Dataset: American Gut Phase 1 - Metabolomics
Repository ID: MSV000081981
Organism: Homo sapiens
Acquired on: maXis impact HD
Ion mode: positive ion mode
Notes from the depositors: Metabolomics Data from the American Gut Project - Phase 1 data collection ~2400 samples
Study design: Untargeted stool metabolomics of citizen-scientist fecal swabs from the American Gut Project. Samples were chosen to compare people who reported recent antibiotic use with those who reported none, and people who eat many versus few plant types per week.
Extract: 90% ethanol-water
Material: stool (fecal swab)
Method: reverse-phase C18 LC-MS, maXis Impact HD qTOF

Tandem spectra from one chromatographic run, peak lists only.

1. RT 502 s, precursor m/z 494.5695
[85.065,4]
[98.982,6]
[133.089,5]
[185.096,4]
[198.186,3]
[368.208,3]
[466.867,3]
[467.525,4]
[492.536,7]
[494.567,100]

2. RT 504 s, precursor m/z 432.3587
[81.069,10]
[98.956,9]
[98.984,100]
[99.080,8]
[123.115,9]
[161.095,11]
[164.081,13]
[191.104,43]
[203.108,9]
[432.362,29]

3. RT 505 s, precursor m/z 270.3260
[89.062,91]
[146.922,62]
[223.120,47]
[230.136,50]
[243.147,100]

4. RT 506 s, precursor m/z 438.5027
[98.985,37]
[116.995,8]
[164.069,8]
[199.173,9]
[207.031,10]
[240.140,7]
[282.924,8]
[383.327,9]
[436.360,8]
[438.504,100]

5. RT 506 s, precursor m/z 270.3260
[81.069,91]
[85.099,100]
[212.117,60]
[265.884,51]

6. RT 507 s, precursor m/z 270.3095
[85.101,6]
[99.113,7]
[134.072,7]
[156.018,7]
[186.181,6]
[197.118,7]
[268.260,8]
[270.310,100]

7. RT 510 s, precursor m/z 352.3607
[85.099,74]
[87.044,70]
[100.073,92]
[128.147,77]
[151.117,66]
[159.117,53]
[162.903,81]
[233.098,66]
[254.141,57]
[350.347,100]

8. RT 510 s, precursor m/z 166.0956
[124.087,56]
[124.972,4]
[125.071,11]
[137.072,6]
[139.085,4]
[142.965,11]
[149.069,4]
[166.096,100]

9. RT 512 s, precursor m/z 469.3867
[261.179,4]
[371.045,3]
[407.229,4]
[415.354,5]
[466.453,3]
[466.533,57]
[467.326,4]
[467.376,4]
[467.538,47]
[469.386,100]

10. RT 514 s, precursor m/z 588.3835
[117.089,6]
[146.117,5]
[173.157,5]
[210.115,4]
[227.202,28]
[233.177,6]
[585.919,10]
[586.048,4]
[586.414,16]
[588.386,100]

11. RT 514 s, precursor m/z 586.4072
[101.100,21]
[115.112,68]
[177.121,22]
[184.186,18]
[227.197,100]
[228.203,29]
[344.732,18]
[409.368,23]
[583.383,20]
[586.415,69]

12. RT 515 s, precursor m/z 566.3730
[177.114,6]
[199.133,6]
[227.198,63]
[228.205,10]
[282.279,30]
[310.305,20]
[311.310,7]
[327.339,9]
[563.379,6]
[566.373,100]

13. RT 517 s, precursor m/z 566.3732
[83.060,5]
[215.170,7]
[227.199,18]
[282.278,21]
[283.290,8]
[310.311,12]
[463.116,4]
[563.379,8]
[563.825,5]
[566.374,100]

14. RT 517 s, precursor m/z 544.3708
[81.032,35]
[117.091,100]
[139.104,23]
[151.074,24]
[175.130,17]
[186.124,20]
[204.995,18]
[227.200,99]
[261.165,18]
[302.206,18]

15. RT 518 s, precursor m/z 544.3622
[124.088,7]
[133.086,5]
[184.181,4]
[227.199,24]
[228.198,5]
[273.188,8]
[541.427,5]
[541.893,7]
[542.379,4]
[544.361,100]

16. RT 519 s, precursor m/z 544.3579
[81.068,10]
[121.102,11]
[175.133,13]
[199.166,17]
[219.111,9]
[227.199,12]
[235.182,9]
[541.539,11]
[542.382,10]
[544.365,100]

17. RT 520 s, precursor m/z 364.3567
[81.024,6]
[83.084,6]
[97.064,6]
[129.109,5]
[140.105,5]
[154.126,5]
[244.171,9]
[255.216,5]
[335.075,6]
[364.357,100]

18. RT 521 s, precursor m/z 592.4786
[117.090,37]
[171.134,37]
[175.138,39]
[199.166,97]
[227.198,84]
[276.272,33]
[310.313,100]
[589.371,39]
[589.428,40]
[592.483,56]

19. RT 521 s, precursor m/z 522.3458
[123.115,23]
[190.903,35]
[200.118,19]
[394.842,23]
[504.116,20]
[519.855,23]
[520.325,36]
[520.563,20]
[520.591,23]
[522.346,100]

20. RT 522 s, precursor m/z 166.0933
[83.061,9]
[84.042,4]
[112.958,4]
[124.086,55]
[126.064,4]
[148.086,10]
[166.096,100]

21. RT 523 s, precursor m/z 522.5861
[117.086,38]
[261.078,38]
[270.290,39]
[271.334,51]
[456.985,41]
[519.567,35]
[520.192,41]
[520.399,35]
[520.513,37]
[520.578,100]

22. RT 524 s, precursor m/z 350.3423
[135.119,9]
[151.145,6]
[199.174,9]
[226.114,6]
[320.147,6]
[339.885,4]
[346.787,5]
[348.020,6]
[348.352,8]
[350.344,100]

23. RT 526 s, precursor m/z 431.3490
[85.102,60]
[98.984,70]
[125.060,44]
[165.060,50]
[167.068,43]
[179.103,46]
[197.013,48]
[198.988,89]
[210.996,50]
[429.315,100]

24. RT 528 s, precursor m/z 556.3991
[81.030,25]
[99.081,18]
[117.090,100]
[175.131,68]
[186.110,13]
[215.141,30]
[227.199,28]
[233.174,35]
[273.191,28]
[291.213,20]

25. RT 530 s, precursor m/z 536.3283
[253.035,13]
[282.277,100]
[283.285,14]
[299.307,31]
[307.268,10]
[309.103,11]
[365.162,22]
[477.295,11]
[485.252,10]
[534.541,10]

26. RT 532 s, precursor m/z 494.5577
[85.104,19]
[98.960,15]
[98.983,100]
[155.112,18]
[267.169,19]
[288.085,19]
[291.952,19]
[435.363,43]
[436.363,17]
[453.334,21]

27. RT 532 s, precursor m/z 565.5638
[115.076,14]
[117.090,12]
[186.126,12]
[282.280,74]
[283.281,30]
[309.333,18]
[310.312,82]
[327.331,21]
[563.378,17]
[565.570,100]

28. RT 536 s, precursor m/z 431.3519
[98.984,100]
[115.147,10]
[116.993,11]
[167.070,28]
[180.121,11]
[193.086,17]
[267.168,12]
[429.287,17]
[429.314,18]
[431.354,63]

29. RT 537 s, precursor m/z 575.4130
[81.031,54]
[117.090,100]
[118.095,20]
[175.133,63]
[186.128,18]
[204.150,16]
[215.143,35]
[273.184,20]
[291.220,31]
[575.409,60]

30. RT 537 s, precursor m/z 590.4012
[115.072,23]
[310.313,29]
[363.071,19]
[587.409,24]
[587.499,18]
[587.551,100]
[587.878,20]
[588.510,23]
[588.557,82]
[590.394,98]

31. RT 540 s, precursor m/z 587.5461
[87.046,3]
[117.088,6]
[118.096,3]
[186.123,4]
[550.549,3]
[566.545,6]
[567.559,6]
[584.454,3]
[586.034,5]
[587.551,100]

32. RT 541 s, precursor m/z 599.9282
[102.097,53]
[166.096,72]
[168.075,49]
[190.901,100]
[227.204,64]
[263.232,49]
[279.195,51]
[317.228,85]
[429.281,53]
[585.501,50]

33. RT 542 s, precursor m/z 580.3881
[117.088,17]
[227.195,20]
[255.234,28]
[277.216,16]
[282.282,32]
[283.281,14]
[295.229,18]
[324.281,15]
[577.914,15]
[580.389,100]

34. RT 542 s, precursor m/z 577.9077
[117.087,100]
[175.134,58]
[227.202,48]
[233.174,47]
[255.229,51]
[282.280,52]
[310.308,49]
[324.295,63]
[575.371,69]
[575.411,90]

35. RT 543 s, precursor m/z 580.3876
[81.033,11]
[173.118,14]
[255.233,11]
[277.218,13]
[282.289,13]
[302.201,11]
[324.291,12]
[577.486,11]
[578.405,12]
[580.390,100]

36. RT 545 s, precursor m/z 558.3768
[115.070,11]
[124.087,100]
[126.067,12]
[283.264,12]
[435.352,14]
[515.311,17]
[521.436,13]
[555.430,12]
[556.388,29]
[558.379,57]

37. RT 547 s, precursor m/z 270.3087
[101.068,100]
[108.046,87]
[115.107,66]
[124.087,94]
[187.153,78]
[210.197,69]

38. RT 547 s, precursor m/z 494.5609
[98.984,20]
[175.088,2]
[187.035,3]
[267.175,3]
[435.356,6]
[453.336,4]
[457.345,2]
[492.301,2]
[492.544,2]
[494.566,100]

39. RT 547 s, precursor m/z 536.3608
[101.071,26]
[169.197,15]
[270.320,18]
[282.277,100]
[283.282,17]
[294.246,14]
[299.303,25]
[533.379,26]
[534.491,14]
[536.368,43]

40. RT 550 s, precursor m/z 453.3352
[98.983,11]
[183.012,4]
[187.036,72]
[188.036,7]
[205.043,8]
[222.104,3]
[408.333,4]
[436.400,7]
[437.291,4]
[453.330,100]

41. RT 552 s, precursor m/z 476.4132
[89.060,9]
[98.984,100]
[167.069,14]
[193.086,12]
[221.102,8]
[431.349,73]
[432.362,22]
[435.355,16]
[473.346,12]
[474.311,9]

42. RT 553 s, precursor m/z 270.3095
[85.100,100]
[86.097,43]
[99.043,51]
[144.090,43]
[175.147,69]
[184.074,43]
[228.230,71]
[230.124,47]
[231.122,47]
[267.828,45]

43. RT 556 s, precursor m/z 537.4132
[102.073,9]
[108.049,9]
[168.038,10]
[170.195,10]
[231.168,9]
[281.296,25]
[282.277,84]
[283.278,20]
[299.303,17]
[537.413,100]

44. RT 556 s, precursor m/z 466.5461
[101.075,64]
[133.082,55]
[134.104,50]
[135.115,52]
[289.286,52]
[380.274,53]
[406.076,50]
[426.398,52]
[434.288,76]
[464.525,100]

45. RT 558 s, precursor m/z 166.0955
[83.060,3]
[84.044,3]
[120.079,3]
[123.090,2]
[124.085,83]
[125.068,3]
[125.089,12]
[142.973,4]
[150.054,4]
[166.098,100]

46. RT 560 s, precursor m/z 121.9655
[121.076,8]
[121.966,100]
[122.062,25]
[122.102,10]

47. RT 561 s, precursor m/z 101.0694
[100.075,17]
[101.069,100]

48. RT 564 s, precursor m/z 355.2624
[105.074,8]
[119.085,8]
[145.098,13]
[147.084,10]
[148.910,8]
[159.116,9]
[171.107,11]
[183.120,9]
[247.169,10]
[355.258,100]

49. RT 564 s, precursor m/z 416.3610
[119.083,17]
[149.099,13]
[151.074,100]
[152.078,20]
[162.062,9]
[163.077,9]
[177.088,15]
[191.105,27]
[414.322,21]
[416.362,70]

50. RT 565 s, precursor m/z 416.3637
[119.082,14]
[124.087,8]
[150.071,15]
[151.074,76]
[161.099,10]
[191.110,9]
[220.114,11]
[248.194,8]
[414.293,15]
[416.365,100]

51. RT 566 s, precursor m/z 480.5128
[98.987,5]
[181.843,3]
[195.011,3]
[200.200,3]
[228.233,8]
[249.126,2]
[256.261,4]
[311.135,3]
[439.365,3]
[480.517,100]

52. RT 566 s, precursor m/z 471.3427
[104.991,16]
[119.087,8]
[282.279,8]
[307.104,8]
[412.336,8]
[468.383,11]
[468.542,13]
[469.197,8]
[469.323,16]
[471.336,100]

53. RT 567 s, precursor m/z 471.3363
[80.058,10]
[104.991,25]
[189.164,10]
[199.208,9]
[201.011,8]
[423.334,13]
[468.808,8]
[469.323,12]
[469.417,10]
[471.330,100]

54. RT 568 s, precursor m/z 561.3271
[124.088,13]
[264.268,15]
[282.289,26]
[283.265,16]
[515.329,25]
[523.453,13]
[544.510,18]
[559.376,100]
[559.516,57]
[561.322,71]

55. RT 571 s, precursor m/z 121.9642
[121.966,100]
[122.065,5]
[122.096,12]

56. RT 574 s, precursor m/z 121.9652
[92.326,7]
[121.966,100]

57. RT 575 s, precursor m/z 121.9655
[103.953,12]
[121.966,100]

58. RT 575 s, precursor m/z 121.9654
[95.060,5]
[121.965,100]

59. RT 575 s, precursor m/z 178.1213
[91.055,18]
[119.050,10]
[137.099,5]
[178.124,100]

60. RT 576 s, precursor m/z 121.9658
[81.045,4]
[93.069,3]
[105.069,3]
[121.965,100]

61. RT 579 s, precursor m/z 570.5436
[135.113,3]
[266.289,6]
[284.292,19]
[302.306,4]
[313.331,4]
[516.517,5]
[534.526,15]
[552.533,33]
[553.535,13]
[570.547,100]

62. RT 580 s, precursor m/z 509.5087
[157.119,13]
[227.253,10]
[254.247,100]
[255.250,45]
[256.307,11]
[281.299,22]
[282.277,76]
[299.308,33]
[507.332,16]
[509.507,82]

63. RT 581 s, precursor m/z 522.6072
[191.138,34]
[207.916,30]
[270.314,84]
[271.326,36]
[432.884,32]
[479.338,54]
[480.328,40]
[507.410,47]
[519.843,34]
[520.583,100]

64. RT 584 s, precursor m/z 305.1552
[87.981,11]
[91.050,15]
[115.003,7]
[170.036,8]
[190.015,5]
[247.082,8]
[303.152,9]
[305.156,100]

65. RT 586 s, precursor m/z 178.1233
[119.045,12]
[136.082,6]
[150.098,5]
[178.124,100]

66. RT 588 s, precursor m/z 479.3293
[98.987,7]
[124.943,11]
[184.890,7]
[204.917,7]
[271.143,6]
[332.224,6]
[461.418,7]
[465.326,8]
[477.202,8]
[479.327,100]

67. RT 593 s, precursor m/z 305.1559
[92.057,12]
[140.073,10]
[152.005,6]
[155.959,5]
[162.049,11]
[198.100,5]
[212.235,11]
[253.999,8]
[303.144,13]
[305.155,100]

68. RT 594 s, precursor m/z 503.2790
[119.048,7]
[137.137,8]
[232.065,7]
[321.239,7]
[369.242,7]
[458.280,9]
[473.204,7]
[501.338,13]
[501.376,7]
[503.285,100]

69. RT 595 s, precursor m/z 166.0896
[80.947,2]
[83.063,3]
[98.059,3]
[122.078,3]
[123.052,4]
[124.086,100]
[125.078,11]
[126.067,4]
[147.840,3]
[148.088,5]

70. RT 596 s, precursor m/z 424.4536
[87.044,8]
[89.064,7]
[203.143,5]
[209.914,5]
[258.888,5]
[356.980,6]
[381.031,5]
[384.975,4]
[422.343,5]
[424.453,100]

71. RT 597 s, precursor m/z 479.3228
[98.986,9]
[124.935,10]
[170.031,6]
[188.050,11]
[263.176,6]
[312.132,6]
[411.147,7]
[422.192,6]
[436.364,6]
[479.327,100]

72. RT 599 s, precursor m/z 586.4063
[305.230,20]
[310.196,21]
[413.010,22]
[549.427,30]
[583.385,69]
[583.896,23]
[584.302,24]
[584.388,25]
[584.584,20]
[586.410,100]

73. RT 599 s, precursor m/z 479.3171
[98.984,10]
[99.984,8]
[117.087,7]
[124.940,9]
[167.071,13]
[196.966,9]
[214.148,7]
[311.134,18]
[477.289,9]
[479.320,100]

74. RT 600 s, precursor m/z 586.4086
[226.951,37]
[275.208,32]
[308.291,45]
[365.929,28]
[507.851,30]
[523.238,33]
[582.874,100]
[583.361,40]
[584.480,61]
[584.569,41]

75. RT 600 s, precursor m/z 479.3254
[98.983,10]
[124.939,20]
[190.020,10]
[233.025,16]
[267.175,8]
[312.060,11]
[339.307,10]
[420.253,8]
[476.298,8]
[479.323,100]

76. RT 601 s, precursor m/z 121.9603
[77.042,70]
[106.066,100]

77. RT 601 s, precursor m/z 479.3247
[133.085,6]
[179.179,6]
[197.179,7]
[233.023,5]
[283.180,7]
[336.975,8]
[340.936,5]
[421.189,5]
[476.416,7]
[479.326,100]

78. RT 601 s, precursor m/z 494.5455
[121.099,87]
[215.160,87]
[233.908,79]
[242.280,97]
[253.016,92]
[355.999,64]
[395.231,100]
[437.193,85]
[452.014,67]
[489.932,67]

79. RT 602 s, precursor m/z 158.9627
[90.976,100]
[99.052,6]
[131.971,4]
[158.963,12]

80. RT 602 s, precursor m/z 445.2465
[174.948,8]
[183.068,13]
[216.925,12]
[244.084,9]
[311.120,8]
[330.971,14]
[428.345,9]
[443.294,72]
[443.333,100]
[443.402,8]

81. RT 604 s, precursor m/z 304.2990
[80.952,56]
[91.053,62]
[150.014,44]
[158.963,65]
[170.031,40]
[190.012,100]
[212.235,77]
[236.991,48]
[243.282,42]
[245.103,46]

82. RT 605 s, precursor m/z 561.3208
[87.979,8]
[158.963,9]
[265.252,8]
[288.959,7]
[310.309,9]
[354.968,7]
[527.494,7]
[559.383,67]
[559.519,60]
[561.324,100]

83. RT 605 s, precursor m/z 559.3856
[109.103,8]
[230.009,8]
[242.277,8]
[252.210,8]
[473.271,7]
[515.311,8]
[557.375,9]
[557.416,9]
[557.504,16]
[559.379,100]

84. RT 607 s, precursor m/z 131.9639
[86.096,14]
[121.965,100]
[131.963,13]

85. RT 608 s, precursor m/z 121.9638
[80.940,1]
[121.965,100]

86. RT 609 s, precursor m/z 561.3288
[163.026,7]
[261.222,7]
[282.277,8]
[515.313,7]
[516.322,7]
[546.519,7]
[559.386,71]
[559.454,9]
[559.523,31]
[561.325,100]

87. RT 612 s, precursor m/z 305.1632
[87.979,24]
[170.027,13]
[190.019,19]
[191.021,15]
[212.237,100]
[212.271,26]
[259.010,20]
[303.134,49]

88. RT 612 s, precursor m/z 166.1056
[83.060,6]
[124.085,100]
[125.067,4]
[125.108,8]
[137.101,6]
[149.060,5]

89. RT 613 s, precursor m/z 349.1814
[151.096,5]
[187.035,7]
[195.040,7]
[207.134,9]
[212.085,7]
[280.998,6]
[302.955,6]
[347.334,10]
[349.178,100]

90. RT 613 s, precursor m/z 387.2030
[225.847,4]
[299.139,4]
[338.369,5]
[341.065,5]
[341.196,5]
[344.161,9]
[384.313,5]
[385.252,26]
[385.291,27]
[387.200,100]

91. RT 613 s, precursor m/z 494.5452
[87.043,100]
[186.994,73]
[284.279,57]
[415.240,57]
[437.180,60]
[457.336,63]
[475.089,78]
[491.506,65]
[492.535,68]
[492.581,73]

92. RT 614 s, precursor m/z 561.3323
[90.978,6]
[252.195,6]
[263.244,10]
[285.129,5]
[307.163,5]
[558.928,8]
[559.380,85]
[559.499,18]
[559.524,25]
[561.327,100]

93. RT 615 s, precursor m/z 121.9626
[121.079,3]
[121.943,3]
[121.966,100]
[122.071,6]
[122.098,7]

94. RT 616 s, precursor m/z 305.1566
[92.055,13]
[113.066,8]
[138.980,7]
[168.037,10]
[170.032,9]
[190.016,10]
[194.071,8]
[296.953,14]
[303.223,9]
[305.156,100]

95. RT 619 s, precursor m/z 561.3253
[81.067,15]
[202.104,9]
[263.238,31]
[265.257,10]
[515.319,10]
[559.108,10]
[559.384,100]
[559.443,11]
[559.516,29]
[561.329,89]

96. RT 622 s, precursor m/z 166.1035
[83.061,6]
[84.065,9]
[112.071,5]
[124.086,100]
[125.077,11]

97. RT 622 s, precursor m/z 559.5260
[99.079,13]
[133.101,16]
[159.150,13]
[263.232,16]
[415.262,13]
[504.985,14]
[515.326,21]
[531.347,12]
[557.463,12]
[559.518,100]

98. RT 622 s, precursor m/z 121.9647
[80.048,2]
[88.881,1]
[121.965,100]

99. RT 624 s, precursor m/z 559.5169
[179.176,2]
[184.016,2]
[189.110,3]
[206.138,2]
[253.168,2]
[433.363,2]
[515.319,6]
[557.368,4]
[557.588,2]
[559.519,100]

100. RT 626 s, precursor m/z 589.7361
[81.030,14]
[446.333,17]
[470.437,16]
[511.561,15]
[525.289,13]
[565.390,16]
[586.496,17]
[587.312,13]
[587.545,100]
[589.733,60]

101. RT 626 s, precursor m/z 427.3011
[103.984,8]
[105.000,9]
[226.954,10]
[230.094,8]
[248.005,9]
[254.054,8]
[358.982,12]
[367.210,15]
[425.173,12]
[427.300,100]

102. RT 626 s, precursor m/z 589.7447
[302.211,16]
[351.009,14]
[386.979,12]
[502.338,15]
[544.346,20]
[568.360,16]
[586.429,13]
[587.404,40]
[587.554,100]
[587.777,21]

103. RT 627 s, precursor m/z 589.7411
[81.035,14]
[173.151,17]
[195.074,13]
[298.931,11]
[301.209,16]
[310.249,13]
[533.308,15]
[587.405,23]
[587.565,66]
[589.747,100]

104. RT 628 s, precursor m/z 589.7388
[115.109,8]
[185.139,11]
[205.159,6]
[228.969,8]
[301.233,6]
[306.112,6]
[566.242,7]
[582.068,6]
[587.557,35]
[589.744,100]

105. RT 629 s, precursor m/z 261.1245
[90.973,100]
[165.087,33]
[178.130,63]

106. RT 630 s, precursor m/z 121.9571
[83.060,62]
[103.956,100]
